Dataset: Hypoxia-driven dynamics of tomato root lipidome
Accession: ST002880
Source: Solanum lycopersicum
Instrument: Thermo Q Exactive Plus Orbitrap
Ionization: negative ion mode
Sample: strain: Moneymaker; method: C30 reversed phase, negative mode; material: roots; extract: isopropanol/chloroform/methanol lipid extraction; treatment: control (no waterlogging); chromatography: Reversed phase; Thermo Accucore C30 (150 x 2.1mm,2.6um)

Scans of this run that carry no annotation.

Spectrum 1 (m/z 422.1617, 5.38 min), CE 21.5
97.9300 (82), 98.9378 (18), 113.9249 (39), 116.9267 (11), 142.9281 (54), 156.1996 (10), 163.0327 (12), 174.0008 (10), 270.2916 (10), 271.9041 (10), 377.1647 (100), 394.9376 (11)

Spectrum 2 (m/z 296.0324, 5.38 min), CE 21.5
63.9478 (2), 90.0129 (2), 106.8856 (2), 277.2170 (4), 296.0323 (100)

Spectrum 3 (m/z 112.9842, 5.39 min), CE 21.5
68.9943 (100), 70.8947 (1), 112.9843 (9)

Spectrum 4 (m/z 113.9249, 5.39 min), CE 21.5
68.9942 (28), 69.9976 (22), 97.9298 (9), 113.9249 (100)

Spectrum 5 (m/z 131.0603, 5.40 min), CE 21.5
51.9253 (2), 71.0342 (9), 85.0645 (7), 87.0436 (12), 99.9243 (13), 113.9249 (51), 131.0603 (100)

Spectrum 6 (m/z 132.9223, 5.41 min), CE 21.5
71.0688 (3), 100.9322 (9), 115.9194 (100), 116.9196 (3), 132.9222 (18)

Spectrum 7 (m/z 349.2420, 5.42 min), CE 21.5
70.1783 (2), 96.9592 (1), 349.2420 (100)

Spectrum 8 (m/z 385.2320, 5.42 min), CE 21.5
147.0554 (6), 162.0260 (2), 163.0325 (50), 323.2470 (2), 357.2373 (26), 385.2321 (100)

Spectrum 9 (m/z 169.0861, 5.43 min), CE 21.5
71.0486 (9), 92.8867 (5), 97.0645 (6), 125.0593 (8), 125.0959 (100), 169.0860 (40)

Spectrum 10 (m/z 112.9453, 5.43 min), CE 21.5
68.9942 (100), 69.0845 (4)

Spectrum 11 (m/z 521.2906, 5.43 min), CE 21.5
57.9223 (6), 59.8954 (2), 80.0758 (2), 97.9483 (2), 153.0365 (2), 163.0322 (6), 177.0902 (3), 263.1738 (2), 313.1797 (3), 331.1906 (9), 339.2307 (5), 341.1772 (3), 503.2779 (8), 521.2892 (100)

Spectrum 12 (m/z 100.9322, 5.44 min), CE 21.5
99.9243 (26), 100.8987 (1), 100.9247 (21), 100.9322 (100), 100.9622 (1)

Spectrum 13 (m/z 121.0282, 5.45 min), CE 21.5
70.9051 (2), 70.9123 (11), 70.9156 (3), 94.0282 (5), 99.9419 (2), 121.0282 (100)

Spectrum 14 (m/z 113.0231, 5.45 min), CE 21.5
68.9943 (100), 70.3726 (1)

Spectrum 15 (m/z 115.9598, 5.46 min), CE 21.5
99.9244 (100), 115.9583 (5)

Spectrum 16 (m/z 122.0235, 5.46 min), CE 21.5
51.4445 (6), 62.6103 (6), 71.1772 (21), 71.1812 (14), 71.1844 (11), 94.0283 (28), 102.8473 (6), 122.0234 (100)

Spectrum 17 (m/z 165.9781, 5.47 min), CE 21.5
57.9745 (1), 134.0058 (1), 165.9781 (100)

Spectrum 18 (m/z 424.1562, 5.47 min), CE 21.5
99.9243 (68), 100.9322 (19), 115.9194 (40), 116.9270 (6), 144.9223 (47), 163.0322 (2), 164.0372 (1), 361.1479 (1), 375.1253 (2), 379.1584 (100), 379.2103 (1), 393.1370 (3)

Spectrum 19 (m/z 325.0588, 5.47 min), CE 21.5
72.9006 (1), 94.9429 (1), 98.9866 (1), 162.0247 (28), 163.0326 (14), 190.1898 (1), 202.9796 (1), 266.3236 (1), 279.2331 (18), 307.2236 (2), 325.0588 (100)

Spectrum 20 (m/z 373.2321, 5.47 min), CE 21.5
147.0552 (5), 162.0255 (3), 163.0325 (34), 189.0924 (1), 209.0631 (1), 238.2686 (1), 240.1105 (1), 252.7896 (1), 311.2503 (1), 345.2369 (22), 370.7574 (1), 373.2321 (100)

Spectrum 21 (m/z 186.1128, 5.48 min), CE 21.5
85.9080 (3), 99.9242 (4), 115.9188 (4), 125.0959 (60), 127.8881 (4), 139.8878 (3), 142.8969 (11), 158.8920 (16), 169.0868 (3), 179.1223 (3), 184.0204 (2), 186.1126 (100)

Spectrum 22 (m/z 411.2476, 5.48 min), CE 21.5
53.0717 (1), 66.0999 (1), 119.8668 (1), 131.0602 (1), 147.0554 (6), 162.0250 (5), 163.0325 (58), 165.0282 (2), 192.9499 (1), 229.8473 (1), 349.2647 (2), 354.2194 (9), 377.2624 (2), 383.2530 (26), 411.2473 (100)

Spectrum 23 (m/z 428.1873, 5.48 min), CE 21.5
80.1051 (4), 99.9243 (100), 155.1018 (3), 260.0409 (4), 384.1712 (5)

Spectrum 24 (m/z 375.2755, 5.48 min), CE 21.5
88.8793 (36), 94.8893 (48), 146.9350 (37), 163.0326 (76), 165.0286 (100), 247.9492 (45), 347.2371 (73)

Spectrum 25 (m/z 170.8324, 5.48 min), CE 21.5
57.8910 (3), 109.0645 (3), 127.0751 (38), 127.1111 (5), 170.8323 (100)

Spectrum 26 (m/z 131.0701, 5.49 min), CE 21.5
74.8946 (3), 85.0644 (11), 87.0436 (24), 98.9382 (4), 99.9243 (36), 113.9249 (100), 131.0700 (20)

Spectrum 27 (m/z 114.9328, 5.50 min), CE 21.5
68.9943 (15), 97.9300 (11), 99.9244 (98), 114.9327 (100)

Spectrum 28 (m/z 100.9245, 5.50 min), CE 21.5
99.9243 (29), 100.8981 (1), 100.9247 (22), 100.9321 (100), 100.9630 (1)

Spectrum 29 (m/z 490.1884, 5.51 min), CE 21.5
101.9083 (1), 129.8887 (1), 161.8934 (1), 163.1122 (1), 165.9781 (2), 190.2095 (1), 193.9262 (1), 223.7510 (1), 314.0675 (1), 372.7212 (1), 490.1882 (100)

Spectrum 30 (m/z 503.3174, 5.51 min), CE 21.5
55.9251 (6), 70.9678 (12), 88.9126 (2), 103.9791 (2), 163.0325 (10), 193.9692 (3), 232.9305 (3), 332.2635 (2), 471.1624 (4), 503.3171 (100)

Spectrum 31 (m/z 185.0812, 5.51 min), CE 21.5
125.0957 (24), 138.8897 (7), 140.8668 (34), 140.8988 (67), 141.0909 (100), 156.8939 (89), 185.0810 (68)

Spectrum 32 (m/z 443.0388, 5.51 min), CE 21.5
62.9191 (2), 71.0014 (8), 71.0054 (3), 96.8765 (2), 113.0233 (8), 115.8518 (2), 116.1349 (2), 165.9781 (100), 290.1947 (2), 330.2400 (2)

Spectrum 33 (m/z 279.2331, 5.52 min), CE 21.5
129.0181 (1), 279.2330 (100)

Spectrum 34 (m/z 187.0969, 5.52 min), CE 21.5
69.0137 (1), 99.9245 (3), 113.9252 (2), 125.0959 (45), 126.0994 (3), 142.8972 (6), 143.8975 (8), 158.8920 (12), 159.8927 (17), 169.0861 (2), 187.0969 (100)

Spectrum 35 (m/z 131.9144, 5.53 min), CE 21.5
71.0361 (3), 99.9243 (6), 100.9322 (7), 115.9194 (100), 116.9275 (1)

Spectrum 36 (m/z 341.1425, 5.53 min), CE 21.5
75.0073 (3), 89.9238 (2), 90.9320 (5), 115.9193 (3), 116.9273 (9), 146.9227 (13), 149.9359 (13), 158.9745 (2), 180.8577 (3), 192.9281 (10), 193.9255 (8), 206.8739 (9), 207.8721 (7), 222.8408 (3), 226.0426 (2), 227.1281 (7), 267.2684 (3), 269.2857 (4), 279.9901 (2), 295.2279 (2), 297.1522 (2), 341.1427 (100)

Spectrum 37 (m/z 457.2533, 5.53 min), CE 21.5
83.0488 (37), 123.0465 (6), 163.0323 (9), 201.0776 (10), 327.1425 (6), 411.2488 (67), 425.1232 (100), 446.4145 (6)

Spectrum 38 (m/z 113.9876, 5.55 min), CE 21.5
68.9943 (100), 69.9976 (87), 97.9299 (46), 113.9873 (19)

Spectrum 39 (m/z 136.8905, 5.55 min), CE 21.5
54.9649 (1), 93.0332 (16), 136.8905 (100)

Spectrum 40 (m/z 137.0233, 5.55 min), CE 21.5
93.0331 (91), 108.0202 (11), 137.0233 (100)

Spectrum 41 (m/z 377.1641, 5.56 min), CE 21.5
69.0102 (19), 69.0144 (19), 97.9296 (9), 113.9248 (4), 114.9326 (7), 263.7464 (2), 333.1745 (3), 373.1304 (2), 377.1638 (100)

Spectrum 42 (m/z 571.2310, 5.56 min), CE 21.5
100.9323 (21), 114.9387 (4), 115.9194 (43), 158.9744 (100), 163.0324 (12), 165.9779 (10), 233.0210 (7), 233.2928 (5), 341.9849 (5), 355.8245 (4)

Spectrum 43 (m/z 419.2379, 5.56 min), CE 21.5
59.0123 (16), 70.0598 (62), 70.0642 (57), 248.1781 (11), 359.2974 (13), 373.2321 (100)

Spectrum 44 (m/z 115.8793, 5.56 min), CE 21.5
71.0029 (13), 99.9244 (100)

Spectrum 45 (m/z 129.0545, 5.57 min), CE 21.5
74.0729 (24), 85.0281 (74), 99.9244 (100), 101.0230 (28), 129.0547 (34)

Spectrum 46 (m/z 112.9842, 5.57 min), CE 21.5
68.9943 (100), 112.9843 (9)

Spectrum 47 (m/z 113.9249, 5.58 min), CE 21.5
68.9943 (27), 69.9976 (27), 97.9299 (11), 113.9249 (100)

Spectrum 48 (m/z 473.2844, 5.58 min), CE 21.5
57.9716 (1), 82.0506 (1), 115.9188 (2), 147.0547 (5), 162.0250 (3), 163.0326 (39), 165.9781 (14), 166.9803 (5), 242.2485 (1), 246.9637 (7), 287.1230 (5), 445.2886 (15), 473.2821 (100)

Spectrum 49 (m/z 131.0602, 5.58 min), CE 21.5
59.0123 (3), 85.0645 (8), 87.0438 (12), 98.9378 (5), 99.9245 (16), 113.9249 (58), 131.0604 (100)

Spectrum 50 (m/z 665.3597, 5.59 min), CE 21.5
70.9811 (2), 70.9854 (5), 73.9306 (6), 100.9322 (2), 115.9185 (3), 158.9743 (5), 163.0326 (14), 165.9778 (2), 299.7720 (2), 303.7881 (1), 327.1172 (5), 449.2820 (2), 465.1805 (4), 587.3732 (2), 665.3580 (100)

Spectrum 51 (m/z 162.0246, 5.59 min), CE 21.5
69.0748 (30), 69.0790 (100), 77.9694 (6), 100.9242 (20), 101.9318 (7), 102.9303 (18), 103.9363 (10), 115.9193 (14), 116.9196 (12), 116.9275 (7), 117.9175 (37), 117.9269 (17), 118.9235 (24), 118.9916 (6), 119.0487 (11)

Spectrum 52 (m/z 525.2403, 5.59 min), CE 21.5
68.9943 (10), 112.9843 (100), 161.9149 (2), 245.1977 (2), 371.0728 (2), 373.3241 (2), 458.7435 (2), 466.5234 (2), 499.2079 (2)

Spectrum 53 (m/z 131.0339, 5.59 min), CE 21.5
69.0334 (4), 85.0645 (14), 87.0436 (22), 98.9379 (5), 99.9242 (30), 113.9249 (100), 131.0341 (14)

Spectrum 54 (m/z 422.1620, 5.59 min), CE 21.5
97.9299 (96), 98.9376 (20), 113.9249 (33), 142.9275 (63), 234.1917 (10), 253.7208 (11), 377.1644 (100), 415.9034 (11)

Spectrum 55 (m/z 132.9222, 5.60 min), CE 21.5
71.0677 (2), 100.9322 (9), 115.9194 (100), 116.9195 (5), 132.9222 (21)

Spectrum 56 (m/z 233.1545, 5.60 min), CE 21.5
83.0487 (2), 89.8930 (1), 129.0177 (1), 159.0649 (1), 233.1543 (100)

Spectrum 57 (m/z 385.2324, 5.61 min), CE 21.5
114.9480 (2), 147.0550 (8), 162.0250 (3), 163.0324 (54), 172.9172 (2), 174.1642 (2), 229.0956 (2), 356.1333 (2), 357.2377 (25), 385.2315 (100)

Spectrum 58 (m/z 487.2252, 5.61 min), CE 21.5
68.9944 (10), 81.8929 (2), 112.0893 (2), 112.9843 (100), 164.1201 (2), 165.9779 (8), 166.9806 (2), 167.9740 (5), 260.1479 (2), 421.1277 (2)

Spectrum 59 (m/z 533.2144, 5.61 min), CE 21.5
67.0055 (2), 70.0882 (2), 100.9321 (5), 102.9287 (2), 103.8588 (2), 105.0106 (2), 112.9843 (2), 115.9193 (18), 158.9745 (29), 163.0326 (100), 210.1888 (3), 216.2750 (2), 393.0982 (2), 404.1718 (2), 470.3417 (2)

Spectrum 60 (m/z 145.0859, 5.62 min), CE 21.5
71.0340 (5), 83.0488 (4), 99.0800 (1), 99.9241 (8), 100.9322 (66), 101.0593 (2), 101.9323 (8), 115.9193 (100), 116.9195 (7), 116.9274 (3), 129.1697 (1), 145.0857 (2)
